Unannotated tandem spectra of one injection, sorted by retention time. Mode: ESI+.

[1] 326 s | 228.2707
[95.0860] 83
[123.0829] 113
[135.9469] 99
[186.9583] 74
[212.9932] 26
[228.2669] 999

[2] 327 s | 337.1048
[189.1236] 100
[242.1214] 83
[274.1470] 83
[311.0096] 81
[318.1750] 79
[335.1805] 126
[335.2136] 34
[337.1009] 999

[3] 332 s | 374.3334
[120.0523] 30
[237.1103] 143
[255.2314] 999
[256.2334] 82

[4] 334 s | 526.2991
[91.0531] 21
[97.0612] 22
[99.0463] 18
[120.0861] 29
[123.0799] 25
[133.0821] 21
[143.1064] 24
[167.0822] 18
[171.1206] 22
[210.1565] 21
[217.1047] 19
[228.1588] 504
[228.9094] 20
[229.1674] 34
[236.0817] 22
[237.1265] 17
[239.1632] 22
[247.1944] 18
[258.1398] 17
[299.1462] 229
[300.1628] 20
[326.1451] 20
[358.2658] 156
[359.2689] 29
[363.2535] 18
[369.2161] 20
[380.2386] 77
[381.2333] 18
[381.2697] 31
[385.2261] 33
[399.1875] 26
[406.2170] 19
[467.1127] 18
[505.3477] 18
[506.0301] 21
[526.2974] 999

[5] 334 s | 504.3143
[151.9888] 56
[154.1198] 158
[158.1111] 67
[165.0616] 40
[175.1479] 74
[177.0121] 62
[196.1275] 95
[197.1323] 74
[225.0485] 88
[228.1590] 999
[229.1445] 66
[229.1685] 66
[231.1446] 66
[235.1056] 51
[236.0058] 52
[239.1418] 120
[263.1815] 58
[303.1562] 79
[313.1743] 80
[342.1905] 189
[343.1624] 39
[343.1927] 56
[344.1962] 58
[358.2566] 417
[359.2545] 60
[373.2354] 43
[381.2545] 65
[399.8784] 43
[413.2996] 49
[420.2818] 71
[449.2922] 47
[465.1462] 72
[471.2403] 55
[475.2982] 71
[489.3430] 40
[504.3137] 148

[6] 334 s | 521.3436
[97.0631] 98
[100.1125] 74
[103.0437] 74
[125.0948] 60
[167.0573] 49
[196.1337] 217
[217.0337] 81
[228.1563] 999
[230.1630] 77
[235.1780] 94
[241.1377] 54
[243.1811] 70
[246.1745] 52
[277.0968] 98
[303.1837] 102
[314.2142] 77
[319.9340] 70
[330.8634] 45
[333.2062] 61
[337.1054] 84
[342.1716] 50
[342.2043] 81
[357.1116] 74
[358.2628] 92
[358.2850] 110
[360.2594] 101
[361.6705] 43
[376.2767] 50
[379.2301] 75
[413.9286] 71
[419.1561] 47
[443.5265] 43
[453.9705] 78
[461.2332] 92
[473.2889] 67
[504.3208] 205

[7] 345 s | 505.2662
[115.0421] 181
[121.1035] 235
[125.0249] 193
[143.1081] 175
[169.1123] 190
[171.0823] 663
[185.0991] 294
[186.0982] 202
[206.1115] 205
[223.1088] 178
[225.1281] 181
[229.1034] 357
[235.1080] 196
[253.1757] 193
[263.1404] 431
[276.1443] 205
[277.1550] 175
[279.1795] 627
[280.1740] 360
[291.1815] 369
[309.1863] 497
[319.1722] 999
[320.1706] 330
[337.1819] 624
[338.1756] 333
[339.1839] 256
[355.1900] 265
[356.1965] 208
[371.2332] 205
[383.2150] 175
[393.2024] 446
[394.2239] 187
[411.2136] 916
[412.2199] 404
[485.2631] 175
[503.3023] 268

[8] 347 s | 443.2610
[118.0827] 46
[151.0713] 35
[157.0977] 59
[184.0750] 53
[199.0600] 70
[237.1284] 44
[237.1504] 54
[273.1526] 59
[281.2186] 62
[313.2186] 38
[337.1494] 31
[342.3152] 54
[343.1529] 62
[355.1484] 179
[355.2253] 54
[367.1454] 67
[373.1589] 44
[373.2994] 63
[374.1610] 33
[378.1602] 51
[383.3034] 54
[385.1492] 65
[388.2260] 29
[397.1641] 40
[398.1722] 52
[399.2777] 62
[411.4010] 26
[437.2164] 74
[438.0051] 47
[443.2590] 999

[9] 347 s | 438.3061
[145.1177] 988
[145.8184] 90
[159.0585] 101
[181.0856] 123
[183.1211] 202
[199.1015] 202
[199.1471] 155
[204.0971] 123
[212.1040] 281
[219.1718] 180
[233.0440] 231
[241.0693] 126
[253.1905] 285
[259.1589] 281
[262.9747] 220
[275.0573] 206
[277.1648] 314
[303.1767] 721
[304.1854] 202
[314.1939] 151
[321.2581] 198
[322.3053] 170
[341.2544] 61
[348.9536] 216
[349.1524] 133
[357.1518] 267
[416.1776] 47
[421.2794] 999
[422.2715] 184
[423.2789] 133
[438.3052] 245

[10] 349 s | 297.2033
[95.0839] 126
[125.0348] 73
[135.1211] 114
[191.1657] 59
[257.1460] 75
[257.2537] 114
[263.0799] 106
[279.2466] 88
[295.2167] 157
[297.2069] 999

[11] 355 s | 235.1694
[86.0962] 999
[87.1028] 770
[95.0874] 506
[163.0914] 590
[179.1111] 722
[189.1060] 650
[193.0491] 421
[193.0841] 265
[217.1951] 710
[219.1021] 481

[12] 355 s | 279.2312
[107.0533] 146
[123.1205] 244
[149.0162] 104
[163.1081] 172
[177.1233] 172
[189.1671] 156
[195.1499] 211
[196.8678] 163
[221.1133] 146
[249.1651] 133
[261.2383] 306
[279.2342] 999

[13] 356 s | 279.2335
[95.0876] 290
[108.0913] 148
[109.0618] 128
[109.1033] 91
[121.0624] 148
[123.1183] 117
[137.1282] 268
[141.0806] 102
[147.1175] 140
[149.0224] 185
[149.1295] 91
[163.1138] 159
[163.1604] 285
[177.1341] 222
[212.1186] 51
[261.2196] 310
[261.9703] 137
[279.2362] 999

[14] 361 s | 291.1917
[269.0497] 835
[273.0699] 999
[277.1529] 442

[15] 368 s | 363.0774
[121.1009] 220
[164.0749] 216
[165.0853] 224
[195.1226] 216
[220.1018] 235
[258.2442] 204
[267.1539] 143
[267.2324] 467
[325.2513] 116
[327.2640] 108
[345.2433] 127
[361.2363] 602
[363.0769] 999

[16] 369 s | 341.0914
[125.0812] 53
[153.0034] 50
[153.0716] 106
[161.1290] 53
[163.0781] 204
[165.0631] 49
[167.0855] 135
[168.0892] 56
[171.0804] 51
[182.0798] 35
[186.1051] 40
[194.0833] 39
[211.0264] 73
[213.0397] 40
[226.0417] 59
[227.0950] 46
[228.0890] 68
[229.0438] 52
[245.2484] 58
[256.9896] 81
[261.2247] 39
[265.0579] 95
[321.2357] 46
[324.3279] 53
[325.2189] 40
[339.1515] 192
[339.3400] 51
[341.0914] 999

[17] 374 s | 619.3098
[175.1322] 56
[175.1510] 27
[177.0412] 27
[188.0126] 24
[221.9392] 27
[227.9209] 29
[228.9084] 49
[237.1335] 26
[247.9319] 34
[249.9309] 37
[266.9619] 37
[267.9355] 34
[269.9390] 25
[270.9162] 28
[274.9320] 75
[285.9490] 47
[288.9345] 32
[289.9417] 39
[292.2335] 26
[311.1806] 25
[331.9555] 54
[332.9363] 41
[349.9644] 47
[371.2230] 44
[393.9735] 95
[411.9938] 33
[455.9855] 66
[475.9952] 43
[477.9860] 86
[499.3600] 90
[501.3769] 28
[539.4242] 35
[539.9960] 93
[558.0254] 31
[616.4695] 25
[619.3107] 999

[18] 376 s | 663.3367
[109.0976] 27
[115.0654] 48
[133.0844] 57
[223.1239] 35
[224.1288] 36
[225.0778] 33
[225.9906] 36
[265.1016] 30
[267.1288] 35
[287.1442] 39
[290.9298] 29
[293.2493] 28
[309.1357] 50
[327.0918] 27
[327.2494] 25
[329.2098] 28
[359.1674] 44
[361.1961] 25
[382.3734] 26
[383.2065] 324
[384.2122] 49
[415.2831] 29
[447.2706] 34
[460.3130] 29
[543.3856] 218
[544.3995] 59
[560.3814] 26
[562.4162] 56
[563.4107] 27
[583.4404] 37
[603.3706] 27
[657.1249] 30
[660.3908] 32
[661.3895] 38
[661.4457] 180
[663.3353] 999

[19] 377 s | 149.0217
[148.0907] 91
[149.0248] 999
[149.0788] 96

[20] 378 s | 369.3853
[107.0630] 329
[126.0202] 191
[187.0286] 332
[203.0526] 167
[209.0956] 135
[280.2330] 123
[289.1590] 76
[289.2635] 68
[324.3244] 938
[325.3325] 256
[326.3250] 85
[327.1843] 176
[367.3825] 129
[369.3802] 999

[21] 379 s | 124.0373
[82.0249] 280
[95.0852] 238
[124.0374] 999

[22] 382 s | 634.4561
[97.0656] 99
[117.0914] 86
[133.0854] 185
[159.1120] 60
[165.0871] 196
[177.1171] 145
[179.1282] 81
[184.0747] 92
[185.0772] 91
[191.1018] 74
[211.1276] 72
[227.1432] 52
[228.0930] 64
[247.2085] 302
[265.1603] 96
[273.2353] 254
[287.1967] 56
[289.1870] 49
[291.2327] 206
[292.2324] 70
[293.2505] 70
[317.2501] 50
[369.1637] 91
[374.2017] 65
[375.2735] 78
[413.3298] 63
[418.2269] 79
[443.2287] 77
[445.2564] 56
[453.3313] 77
[462.2621] 50
[469.3381] 60
[591.2020] 57
[617.4183] 199
[632.3416] 70
[634.4572] 999

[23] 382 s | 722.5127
[89.0605] 147
[109.0612] 60
[131.0714] 97
[133.0859] 267
[163.1075] 73
[165.0974] 74
[175.1151] 75
[177.0576] 53
[177.1051] 81
[178.1294] 82
[191.1106] 81
[197.0808] 49
[197.1308] 56
[211.0911] 56
[215.1419] 65
[221.1333] 56
[236.1352] 51
[239.1464] 58
[247.2064] 230
[248.2088] 71
[251.1280] 76
[255.1660] 46
[265.1479] 46
[277.1798] 60
[291.1913] 59
[291.2312] 132
[292.2367] 151
[327.2046] 66
[347.1831] 59
[515.3161] 72
[567.3176] 62
[642.4255] 47
[656.3627] 54
[705.4792] 186
[706.4724] 70
[722.5027] 999

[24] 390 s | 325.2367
[159.1117] 279
[161.1370] 349
[171.0405] 246
[175.1442] 349
[183.0989] 202
[186.2227] 317
[201.1926] 229
[231.1381] 273
[247.1764] 180
[257.1507] 306
[293.1978] 65
[303.2877] 180
[307.2726] 349
[322.9837] 65
[325.2377] 999

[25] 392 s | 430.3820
[311.2952] 999
[312.2976] 208
[430.3871] 668

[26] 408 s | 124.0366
[107.0576] 226
[124.0373] 999

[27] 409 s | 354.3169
[105.0667] 65
[111.0670] 52
[115.0559] 63
[120.0442] 61
[124.1177] 31
[131.0870] 41
[159.1197] 91
[163.1177] 65
[177.1078] 73
[215.1793] 70
[243.1343] 72
[254.0248] 42
[255.0988] 28
[263.2332] 104
[295.2636] 62
[307.2243] 40
[310.2235] 62
[313.2918] 187
[314.2918] 33
[331.3035] 831
[332.3034] 446
[337.2669] 48
[339.2141] 49
[339.2873] 33
[346.8918] 53
[349.3199] 78
[350.3034] 26
[354.3166] 999

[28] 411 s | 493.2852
[101.0685] 43
[105.0646] 60
[106.0703] 47
[121.1007] 42
[155.1157] 62
[163.1158] 42
[229.1864] 47
[233.0761] 59
[243.2128] 61
[247.0918] 49
[264.1820] 33
[329.1162] 33
[333.0678] 52
[404.2027] 43
[413.3228] 999
[413.7954] 37
[414.3338] 280
[415.3286] 148
[418.2692] 35
[474.3720] 45
[491.2993] 65
[491.3612] 48
[493.2816] 141

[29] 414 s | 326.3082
[95.0866] 302
[125.0576] 176
[127.1080] 357
[137.0652] 193
[153.0536] 378
[187.1177] 50
[190.0657] 76
[197.0785] 210
[235.2047] 151
[249.1107] 222
[267.2558] 139
[285.2762] 239
[307.2597] 252
[308.2605] 201
[309.2206] 172
[313.8758] 134
[326.3088] 999

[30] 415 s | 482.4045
[97.1064] 80
[123.0829] 103
[133.0811] 139
[134.0851] 85
[149.0244] 117
[165.1292] 55
[175.1158] 89
[175.1437] 45
[177.1083] 187
[201.0134] 65
[227.2372] 58
[229.1170] 89
[239.1406] 47
[271.2530] 78
[272.2693] 60
[283.1781] 167
[284.1696] 47
[297.0958] 84
[321.1960] 45
[383.2224] 44
[391.3423] 34
[441.3130] 82
[443.3139] 49
[463.3183] 77
[465.3812] 999
[466.3789] 399
[467.3823] 123
[478.2446] 115
[479.2965] 73
[479.3295] 78
[479.3654] 48
[480.2166] 34
[480.3226] 69
[482.4091] 580

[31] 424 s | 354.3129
[83.0821] 87
[95.0117] 127
[97.0674] 76
[99.0594] 79
[100.0648] 149
[117.0723] 130
[131.0855] 52
[181.1518] 90
[195.1008] 95
[205.0888] 101
[253.2949] 57
[256.2594] 67
[261.2653] 33
[282.1270] 52
[282.2444] 97
[293.1505] 54
[295.2515] 86
[295.2788] 60
[297.2633] 86
[303.2783] 78
[312.1996] 62
[313.2968] 162
[314.2935] 127
[329.2901] 76
[331.2986] 999
[331.7100] 38
[332.3047] 125
[337.1810] 52
[349.3179] 100
[350.2952] 71

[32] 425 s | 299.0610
[125.0949] 148
[189.1279] 66
[197.2182] 55
[207.0367] 55
[209.0225] 63
[223.0288] 45
[225.0499] 78
[229.2609] 19
[248.9899] 87
[249.9878] 63
[256.2626] 64
[257.2742] 39
[266.0175] 45
[267.0037] 50
[275.2501] 53
[281.0514] 50
[282.0573] 68
[283.0205] 28
[284.0285] 51
[285.0237] 45
[297.0830] 63
[299.0607] 999

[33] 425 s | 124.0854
[123.0925] 105
[124.0361] 588
[124.0874] 999
[124.4329] 29

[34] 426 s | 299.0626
[109.0628] 20
[134.1074] 23
[169.1605] 48
[194.9751] 30
[205.0187] 42
[219.2002] 12
[225.0371] 76
[227.0413] 20
[239.2376] 15
[240.1102] 26
[248.9893] 37
[249.9857] 23
[250.9768] 26
[256.2390] 20
[256.2635] 20
[257.2724] 60
[265.0199] 34
[266.0186] 31
[267.0101] 33
[267.1952] 26
[268.0041] 20
[268.9936] 20
[281.0469] 138
[281.1533] 25
[281.8537] 32
[282.0516] 47
[283.0322] 137
[284.0219] 30
[284.0399] 37
[285.0267] 64
[286.0236] 34
[297.1633] 26
[297.2418] 23
[299.0632] 999

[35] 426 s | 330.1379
[81.0690] 137
[124.0862] 139
[125.1276] 131
[137.1279] 150
[156.0377] 163
[178.9870] 94
[192.1883] 123
[207.0302] 43
[207.1288] 110
[225.0453] 155
[239.2342] 760
[257.2508] 94
[265.0202] 147
[266.9980] 174
[281.0640] 115
[283.0341] 104
[283.7445] 43
[290.2451] 96
[299.0651] 999
[300.0069] 80
[300.0678] 131
[301.0651] 270
[308.6822] 48
[312.2032] 129
[313.2730] 670
[314.2841] 99
[315.0979] 249
[316.0922] 131

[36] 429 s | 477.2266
[95.0902] 166
[122.1035] 265
[127.1109] 188
[147.0075] 151
[191.1767] 114
[193.1567] 151
[219.1665] 151
[251.0447] 654
[257.2538] 219
[269.0685] 194
[275.1754] 71
[279.0776] 197
[283.1767] 253
[299.2259] 213
[307.1102] 460
[309.1134] 148
[313.2108] 92
[329.2161] 108
[357.2402] 99
[363.1743] 601
[364.1787] 179
[389.1899] 151
[390.1860] 240
[417.3228] 99
[419.2436] 478
[420.2388] 133
[433.2901] 105
[433.3432] 213
[439.3116] 68
[441.2536] 99
[441.3285] 96
[441.3614] 130
[462.8820] 99
[463.2726] 166
[475.2939] 234
[477.2228] 999

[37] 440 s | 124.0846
[107.0647] 20
[113.9653] 28
[124.0867] 999

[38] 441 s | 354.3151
[90.0476] 32
[97.1018] 40
[99.1166] 35
[113.0841] 132
[131.0875] 71
[139.1465] 50
[147.0826] 80
[149.0949] 32
[168.0354] 30
[197.1182] 34
[209.2192] 37
[228.1974] 44
[242.8481] 44
[272.1555] 33
[303.2644] 37
[313.2889] 127
[331.3011] 999
[332.3020] 183
[332.3330] 41
[333.2943] 33
[334.3040] 39
[339.2894] 40
[349.3035] 54
[349.3268] 37
[354.3192] 718

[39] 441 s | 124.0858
[123.0896] 48
[124.0381] 124
[124.0873] 999

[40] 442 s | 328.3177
[165.1145] 241
[190.0901] 157
[195.1735] 89
[243.2101] 108
[245.2257] 121
[269.2625] 98
[286.2956] 138
[291.1978] 89
[292.2253] 175
[303.2816] 108
[310.3199] 86
[311.3018] 162
[328.3175] 999

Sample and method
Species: Homo sapiens
Instrument: maXis
Preparation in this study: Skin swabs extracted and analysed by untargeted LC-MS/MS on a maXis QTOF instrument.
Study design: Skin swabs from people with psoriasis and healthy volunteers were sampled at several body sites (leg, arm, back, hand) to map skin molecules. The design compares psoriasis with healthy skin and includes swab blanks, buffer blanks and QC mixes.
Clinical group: psoriasis
Material: skin swab
Title: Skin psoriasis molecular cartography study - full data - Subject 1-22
